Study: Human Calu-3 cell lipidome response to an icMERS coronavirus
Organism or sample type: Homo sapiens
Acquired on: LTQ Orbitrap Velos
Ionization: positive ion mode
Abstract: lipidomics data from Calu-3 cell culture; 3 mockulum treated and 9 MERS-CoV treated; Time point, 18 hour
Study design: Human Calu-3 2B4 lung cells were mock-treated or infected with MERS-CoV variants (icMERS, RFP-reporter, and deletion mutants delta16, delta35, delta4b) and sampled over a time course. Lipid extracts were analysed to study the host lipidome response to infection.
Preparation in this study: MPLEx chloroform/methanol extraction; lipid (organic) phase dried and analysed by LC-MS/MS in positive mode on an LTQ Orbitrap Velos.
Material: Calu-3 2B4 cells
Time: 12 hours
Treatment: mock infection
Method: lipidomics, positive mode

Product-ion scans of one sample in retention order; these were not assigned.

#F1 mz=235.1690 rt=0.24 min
m/z: 96.873,130.028,175.153,179.067,180.026,192.055,203.044,207.089,216.978,232.249
Rel. Int.: 153,163,147,999,362,232,159,251,797,136

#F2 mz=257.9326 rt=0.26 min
m/z: 66.021,89.876,170.173,174.971,201.156,214.888,216.871,238.841,240.086,241.089
Rel. Int.: 172,163,267,187,367,136,274,333,999,431

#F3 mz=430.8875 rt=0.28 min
m/z: 209.029,318.958,320.373,320.983,321.897,342.182,343.132,399.249,412.800,414.275
Rel. Int.: 128,568,100,999,54,74,149,65,64,58

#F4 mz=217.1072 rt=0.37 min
m/z: 110.982,142.956,155.087,156.080,156.878,157.966,173.071,195.046,199.066,208.231
Rel. Int.: 164,89,931,104,121,175,632,92,999,104

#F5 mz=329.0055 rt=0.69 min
m/z: 99.016,175.041,176.934,181.106,183.165,251.070,252.958,269.022,286.272,311.088
Rel. Int.: 112,214,138,63,65,478,999,64,73,196

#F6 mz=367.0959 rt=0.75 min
m/z: 122.900,187.132,257.309,289.279,303.311,308.283,309.082,325.975,340.127,349.283
Rel. Int.: 97,57,69,82,72,125,999,57,217,424

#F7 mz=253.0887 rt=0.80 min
m/z: 95.014,135.024,141.029,175.012,176.940,193.086,195.216,211.082,217.254,235.145
Rel. Int.: 104,118,170,235,129,280,114,125,138,999

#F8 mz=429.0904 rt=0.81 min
m/z: 136.148,208.942,317.295,318.942,341.105,349.276,359.150,385.033,393.356,411.389
Rel. Int.: 62,124,57,999,909,94,100,67,70,101

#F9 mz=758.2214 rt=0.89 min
m/z: 206.959,266.893,281.162,299.117,341.027,369.277,429.277,503.150,582.425,750.123
Rel. Int.: 100,123,718,106,160,108,557,999,118,121

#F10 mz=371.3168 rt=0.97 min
m/z: 129.101,147.044,241.075,259.176,268.263,286.980,311.672,329.280,353.229,355.155
Rel. Int.: 203,182,216,999,285,193,137,117,338,745

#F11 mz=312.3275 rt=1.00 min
m/z: 165.005,206.069,210.969,238.760,253.194,254.139,267.178,269.098,294.285,295.200
Rel. Int.: 511,281,207,249,695,288,292,321,713,999

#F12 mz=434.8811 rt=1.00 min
m/z: 241.132,321.213,322.935,324.939,349.894,371.355,372.034,390.841,417.247,417.937
Rel. Int.: 95,237,999,295,87,170,75,386,293,83

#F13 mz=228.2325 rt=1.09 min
m/z: 102.070,128.057,138.035,156.979,168.805,182.203,185.227,186.099,210.141,211.142
Rel. Int.: 129,254,191,139,130,165,105,169,988,999

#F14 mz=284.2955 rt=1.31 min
m/z: 70.925,143.122,157.969,212.271,221.166,223.081,242.292,249.290,266.227,267.220
Rel. Int.: 75,74,106,70,71,210,88,767,295,999

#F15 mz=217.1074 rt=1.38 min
m/z: 110.874,155.047,156.160,157.044,158.107,161.125,173.120,175.217,199.122,200.035
Rel. Int.: 128,633,136,261,130,40,999,159,935,61

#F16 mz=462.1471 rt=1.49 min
m/z: 203.007,212.997,343.345,377.025,401.907,418.438,444.198,445.218,446.059
Rel. Int.: 52,51,47,58,53,44,157,999,70

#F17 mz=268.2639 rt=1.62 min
m/z: 103.847,128.954,158.838,161.147,167.217,227.926,233.227,237.921,251.236,268.264
Rel. Int.: 48,999,47,49,55,103,63,56,60,843

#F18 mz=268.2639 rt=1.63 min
m/z: 82.978,128.034,161.095,186.199,193.164,196.123,215.121,233.247,250.309,251.227
Rel. Int.: 97,58,60,81,57,141,78,360,406,999

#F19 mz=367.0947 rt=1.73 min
m/z: 93.077,182.063,255.162,265.203,293.127,307.279,309.010,321.284,340.220,349.248
Rel. Int.: 88,70,78,113,78,145,999,108,122,481

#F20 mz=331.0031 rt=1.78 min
m/z: 177.077,246.922,253.044,255.010,267.235,283.048,295.165,303.189,313.132,314.216
Rel. Int.: 188,301,999,694,400,123,111,133,434,199

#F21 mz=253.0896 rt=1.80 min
m/z: 123.129,142.951,177.019,189.107,195.086,207.206,208.943,211.107,217.159,235.126
Rel. Int.: 155,177,321,327,691,313,308,566,858,999

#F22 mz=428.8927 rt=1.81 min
m/z: 269.219,270.203,271.220,287.032,310.780,318.897,341.024,343.871,359.054,401.947
Rel. Int.: 174,263,81,70,70,999,978,67,216,320

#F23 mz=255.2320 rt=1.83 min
m/z: 88.105,120.972,134.987,173.042,191.185,195.148,219.237,220.251,237.138,238.236
Rel. Int.: 76,98,66,89,158,182,65,76,999,210

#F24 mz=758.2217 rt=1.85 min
m/z: 269.259,281.080,299.110,341.120,429.188,503.285,638.796,644.414,714.745,741.212
Rel. Int.: 85,690,228,184,625,999,268,87,133,179

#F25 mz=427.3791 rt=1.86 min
m/z: 110.916,129.016,185.070,203.236,269.270,287.242,315.188,328.989,343.015,409.178
Rel. Int.: 57,143,132,77,999,284,272,115,66,129

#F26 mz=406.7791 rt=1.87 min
m/z: 140.964,295.324,304.338,309.088,322.061,343.289,346.919,348.826,388.141,389.135
Rel. Int.: 356,190,154,431,130,160,246,204,370,999

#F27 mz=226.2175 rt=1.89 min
m/z: 95.021,123.103,128.870,153.155,166.133,167.197,169.032,179.170,208.120,209.224
Rel. Int.: 127,123,107,160,128,190,146,121,682,999

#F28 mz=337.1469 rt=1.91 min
m/z: 120.935,123.151,241.263,259.181,266.275,279.156,292.931,294.965,318.714,319.363
Rel. Int.: 80,235,83,124,133,999,101,205,101,370

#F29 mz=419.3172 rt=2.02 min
m/z: 85.058,127.094,149.007,243.007,275.133,293.225,328.969,359.012,401.050,402.060
Rel. Int.: 234,236,182,159,810,502,243,271,999,175

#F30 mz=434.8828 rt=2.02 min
m/z: 115.099,210.957,321.178,322.974,324.975,329.311,349.749,377.212,390.956,417.125
Rel. Int.: 187,259,482,999,399,215,253,236,239,218

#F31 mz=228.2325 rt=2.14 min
m/z: 116.136,128.922,140.018,165.047,168.121,193.138,197.250,201.088,210.237,211.255
Rel. Int.: 229,318,393,883,335,655,370,279,545,999

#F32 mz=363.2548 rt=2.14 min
m/z: 99.084,148.859,185.097,247.072,262.893,299.101,304.983,321.225,345.064,346.302
Rel. Int.: 263,255,310,668,151,154,124,195,999,119

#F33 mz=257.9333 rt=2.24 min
m/z: 116.021,151.193,191.123,212.207,213.910,214.940,221.859,231.108,240.259,241.182
Rel. Int.: 226,287,169,154,125,245,208,136,932,999

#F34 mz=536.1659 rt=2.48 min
m/z: 149.045,221.086,223.066,281.052,299.062,326.963,344.976,359.029,415.037,494.728
Rel. Int.: 369,92,83,999,637,97,214,108,515,77

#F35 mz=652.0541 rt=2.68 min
m/z: 448.975,453.359,492.464,504.124,511.400,614.475,619.235,620.564,634.543,635.456
Rel. Int.: 999,122,162,175,170,120,196,281,590,412

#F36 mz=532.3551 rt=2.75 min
m/z: 319.109,375.172,431.235,487.298,532.355
Rel. Int.: 42,999,840,313,60

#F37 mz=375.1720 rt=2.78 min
m/z: 263.047,319.110,375.173
Rel. Int.: 459,999,593

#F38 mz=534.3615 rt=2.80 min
m/z: 375.171,376.176,377.179,432.238,433.241,488.301,489.304,534.361
Rel. Int.: 143,643,799,407,999,64,450,74

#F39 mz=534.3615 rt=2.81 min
m/z: 432.339,433.310,487.451,488.429,489.367
Rel. Int.: 142,191,42,442,999

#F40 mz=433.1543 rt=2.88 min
m/z: 215.082,223.102,245.022,279.032,321.018,376.228,377.130,415.365,416.328
Rel. Int.: 75,55,79,170,204,149,999,49,80

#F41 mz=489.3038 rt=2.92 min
m/z: 320.113,321.116,375.173,376.176,377.179,432.240,433.242,489.307
Rel. Int.: 72,67,94,577,999,104,336,42

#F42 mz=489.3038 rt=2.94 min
m/z: 376.281,377.260,432.350,433.317
Rel. Int.: 80,110,320,999

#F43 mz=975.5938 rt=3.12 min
m/z: 319.106,375.161,376.243,377.138,431.193,432.245,433.208,487.291,488.327,489.329
Rel. Int.: 153,487,456,177,281,495,185,590,999,539

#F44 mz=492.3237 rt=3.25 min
m/z: 436.361,437.324,474.417,475.367
Rel. Int.: 124,999,80,256

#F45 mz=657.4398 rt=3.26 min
m/z: 313.120,314.124,315.127,370.186,371.189,493.114,544.195,545.197,600.256,601.260
Rel. Int.: 172,165,166,290,264,252,485,999,174,899

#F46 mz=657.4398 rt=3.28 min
m/z: 171.033,493.211,509.169,545.276,575.146,600.305,601.320,602.395
Rel. Int.: 184,93,47,83,223,205,999,61

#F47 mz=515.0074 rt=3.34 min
m/z: 104.992,181.085,186.996,195.100,253.142,268.997,311.183,383.204,441.245,455.261
Rel. Int.: 313,489,999,461,392,348,325,941,804,417

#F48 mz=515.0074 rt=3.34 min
m/z: 239.149,311.291,325.144,365.331,367.398,383.309,427.300,433.092,441.326,455.322
Rel. Int.: 239,446,330,227,341,607,890,768,682,999

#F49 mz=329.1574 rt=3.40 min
m/z: 123.027,137.011,181.081,183.077,195.156,197.111,251.118,253.079,255.148,284.210
Rel. Int.: 144,258,248,254,290,532,176,250,999,165

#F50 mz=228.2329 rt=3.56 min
m/z: 95.957,114.059,136.139,144.151,170.076,185.173,186.227,197.012,210.201,211.186
Rel. Int.: 144,148,255,105,137,525,336,141,851,999

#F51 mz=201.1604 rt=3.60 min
m/z: 114.031,138.174,139.086,145.037,156.199,169.192,171.195,173.095,183.118,184.172
Rel. Int.: 639,449,350,176,546,190,867,807,999,872

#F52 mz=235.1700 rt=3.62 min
m/z: 161.094,165.062,174.988,177.136,179.118,189.191,193.004,194.215,207.217,217.200
Rel. Int.: 133,73,50,54,358,205,79,55,92,999

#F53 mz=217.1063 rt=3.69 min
m/z: 117.027,129.082,129.973,147.076,149.082,154.996,173.091,189.200,199.140,201.076
Rel. Int.: 65,126,120,237,61,421,422,161,999,81

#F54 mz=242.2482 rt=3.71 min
m/z: 115.853,184.184,200.806,209.856,224.897,242.249
Rel. Int.: 7,7,7,7,8,999

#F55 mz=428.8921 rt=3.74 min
m/z: 98.984,149.047,155.009,208.953,318.920,340.723,341.018,359.029,413.042,414.024
Rel. Int.: 999,79,57,516,80,65,440,388,60,81

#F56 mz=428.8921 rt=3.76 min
m/z: 318.917,320.164,341.075,371.242,393.186,410.359,411.388,412.087,417.852,420.676
Rel. Int.: 999,67,541,149,65,88,213,69,71,778

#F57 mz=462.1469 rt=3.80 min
m/z: 130.936,171.170,295.197,329.187,395.331,417.403,444.248,445.212,453.369
Rel. Int.: 46,196,74,53,83,44,92,999,219

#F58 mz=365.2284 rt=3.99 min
m/z: 94.877,96.863,149.867,154.120,174.149,239.898,246.017
Rel. Int.: 155,144,153,160,999,166,166

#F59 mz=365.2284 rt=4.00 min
m/z: 174.038,185.012,233.050,302.274,305.185,307.239,319.358,321.297,347.326,348.345
Rel. Int.: 618,225,239,262,426,294,222,216,999,584

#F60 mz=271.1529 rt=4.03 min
m/z: 74.085,113.036,139.008,156.132,181.143,183.098,197.053,225.122,253.102,254.199
Rel. Int.: 395,261,480,929,198,177,999,812,545,691

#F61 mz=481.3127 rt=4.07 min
m/z: 157.074,369.245,387.424,405.285,423.290,463.135,464.438,473.001
Rel. Int.: 43,69,69,283,142,122,88,999

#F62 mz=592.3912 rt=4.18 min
m/z: 574.615,575.493,583.779
Rel. Int.: 117,999,182

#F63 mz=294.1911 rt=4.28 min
m/z: 123.112,170.076,184.186,210.188,231.063,236.099,241.143,259.259,276.257,277.244
Rel. Int.: 86,155,78,81,156,174,92,252,893,999

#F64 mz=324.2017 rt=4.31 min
m/z: 143.949,159.811,179.988,181.084,193.083,267.122,289.181,296.827,306.230,307.187
Rel. Int.: 437,420,398,752,999,849,659,411,773,562

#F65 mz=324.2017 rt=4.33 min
m/z: 193.080,237.147,251.136,253.235,265.307,267.217,289.244,306.318,307.289,308.320
Rel. Int.: 154,89,149,89,81,126,238,999,560,81

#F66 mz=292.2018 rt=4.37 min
m/z: 143.117,170.084,209.224,210.204,229.179,235.225,239.183,257.229,274.223,275.248
Rel. Int.: 244,142,214,44,90,65,74,490,465,999

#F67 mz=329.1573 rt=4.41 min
m/z: 122.971,136.995,181.076,183.006,195.115,197.053,252.995,255.107,269.171,311.211
Rel. Int.: 118,210,177,221,192,526,99,999,146,89

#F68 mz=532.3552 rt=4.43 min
m/z: 375.172,431.235,487.297,532.356
Rel. Int.: 999,880,312,53

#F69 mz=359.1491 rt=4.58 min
m/z: 90.960,96.960,126.985,144.997,219.053,231.042,249.056,251.048,267.060,341.129
Rel. Int.: 249,102,272,167,70,61,351,999,437,454

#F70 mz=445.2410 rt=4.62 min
m/z: 137.034,181.096,195.073,239.239,253.171,311.212,313.240,371.277,385.290,429.115
Rel. Int.: 141,287,759,119,647,479,454,999,411,330

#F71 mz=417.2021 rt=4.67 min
m/z: 123.092,239.208,253.217,297.252,308.275,329.278,354.218,372.374,399.277,408.706
Rel. Int.: 336,191,182,320,186,429,223,195,999,247

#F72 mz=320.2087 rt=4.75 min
m/z: 99.108,113.121,185.180,237.211,263.156,264.058,275.297,285.236,302.260,303.189
Rel. Int.: 95,91,144,118,172,621,95,268,394,999

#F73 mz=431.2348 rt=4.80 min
m/z: 98.984,208.953,263.047,319.109,375.172
Rel. Int.: 215,60,95,568,999

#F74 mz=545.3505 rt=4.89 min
m/z: 255.245,411.326,429.310,460.376,471.427,482.407,485.338,487.369,527.634,536.928
Rel. Int.: 186,495,150,201,292,160,186,241,999,230

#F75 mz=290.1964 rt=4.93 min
m/z: 170.074,171.116,209.125,227.196,237.172,245.097,255.222,272.254,273.160
Rel. Int.: 52,96,44,91,50,75,166,134,999

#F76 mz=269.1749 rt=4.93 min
m/z: 109.101,121.101,123.117,163.148,165.164,205.159,209.154,233.155,251.163,269.171
Rel. Int.: 192,104,262,155,349,109,525,112,111,999

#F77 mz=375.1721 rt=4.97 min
m/z: 263.047,319.110,375.172
Rel. Int.: 448,999,593

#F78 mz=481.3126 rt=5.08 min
m/z: 157.066,197.084,215.063,387.280,404.689,405.298,421.284,423.309,463.396,464.269
Rel. Int.: 114,110,171,238,124,995,170,999,194,147

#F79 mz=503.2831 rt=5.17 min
m/z: 195.099,239.126,253.142,297.168,311.183,369.226,371.208,429.246,443.298,503.280
Rel. Int.: 226,87,274,83,319,170,96,241,163,999

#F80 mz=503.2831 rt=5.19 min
m/z: 181.086,195.124,239.145,253.090,297.270,311.233,369.317,371.304,429.284,443.409
Rel. Int.: 181,477,178,653,141,602,426,425,999,537

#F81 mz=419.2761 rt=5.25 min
m/z: 100.111,127.120,275.116,320.236,334.229,361.208,363.232,374.234,401.207,402.277
Rel. Int.: 84,113,281,146,83,167,324,999,233,177

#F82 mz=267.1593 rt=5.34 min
m/z: 109.065,121.101,123.080,140.107,169.086,209.117,221.154,224.979,249.185,267.158
Rel. Int.: 117,131,276,99,533,171,95,143,82,999

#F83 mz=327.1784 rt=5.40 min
m/z: 176.977,195.036,221.125,235.078,239.176,250.950,253.128,267.182,309.220,310.268
Rel. Int.: 262,727,222,332,193,999,750,348,451,257

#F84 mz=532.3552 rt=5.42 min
m/z: 375.172,431.235,487.297,532.355
Rel. Int.: 999,835,320,50

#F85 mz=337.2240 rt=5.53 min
m/z: 292.203
Rel. Int.: 999

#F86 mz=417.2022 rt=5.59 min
m/z: 250.184,285.154,329.291,332.272,343.258,359.239,372.402,399.328,400.282,409.196
Rel. Int.: 133,150,130,344,128,204,351,999,339,135

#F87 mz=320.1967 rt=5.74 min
m/z: 125.069,153.075,195.126,237.122,246.222,263.121,264.097,285.344,302.233,303.192
Rel. Int.: 85,76,96,425,137,136,677,80,999,683

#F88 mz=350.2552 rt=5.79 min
m/z: 199.138,220.234,224.112,248.201,292.249,314.325,322.328,332.341,333.175,350.257
Rel. Int.: 65,123,75,78,760,98,80,446,324,999

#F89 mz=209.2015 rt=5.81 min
m/z: 113.071,123.004,133.120,135.064,149.013,153.064,163.119,167.041,181.086,191.073
Rel. Int.: 55,456,63,81,578,255,126,156,64,999

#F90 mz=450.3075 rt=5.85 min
m/z: 255.205,387.373,390.419,391.712,392.397,393.344,404.398,405.442,432.361,433.306
Rel. Int.: 117,123,133,197,999,129,123,217,379,311

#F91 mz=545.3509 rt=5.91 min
m/z: 195.036,237.179,295.214,353.222,425.305,429.167,485.399,487.198,501.210,527.299
Rel. Int.: 360,520,354,578,796,515,455,353,328,999

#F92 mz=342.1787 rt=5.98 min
m/z: 91.065,220.089,236.115,250.128,254.128,296.361,297.273,307.172,324.197,325.332
Rel. Int.: 295,191,308,201,192,209,552,183,849,999

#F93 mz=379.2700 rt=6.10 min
m/z: 292.308,293.235,334.237,361.275,362.292
Rel. Int.: 48,159,999,261,72

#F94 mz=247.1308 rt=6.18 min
m/z: 125.059,135.062,148.993,173.120,187.038,189.101,201.087,205.124,219.097,229.083
Rel. Int.: 107,98,212,117,138,165,343,90,844,999

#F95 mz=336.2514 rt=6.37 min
m/z: 163.035,252.142,308.368,318.303,319.226
Rel. Int.: 48,487,137,999,97

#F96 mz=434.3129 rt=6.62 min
m/z: 323.053,324.030,333.216,335.046,374.282,376.346,389.400,392.295,416.434,417.298
Rel. Int.: 392,108,835,121,196,999,760,161,289,271

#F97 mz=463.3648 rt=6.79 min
m/z: 376.288,403.348,405.353,445.346,446.286
Rel. Int.: 999,50,93,168,144

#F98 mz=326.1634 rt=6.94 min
m/z: 243.041,250.894,266.257,268.124,280.254,281.227,291.239,298.229,308.297,309.203
Rel. Int.: 484,130,89,91,79,116,171,117,999,500

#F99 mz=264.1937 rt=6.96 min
m/z: 149.061,150.089,178.046,189.108,190.091,218.170,219.090,236.159,246.097,247.220
Rel. Int.: 310,264,125,172,224,124,134,241,999,658

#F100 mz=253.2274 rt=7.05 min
m/z: 123.121,189.169,193.130,195.017,207.212,210.997,217.118,225.196,235.115,236.190
Rel. Int.: 71,89,81,136,71,108,244,145,999,131
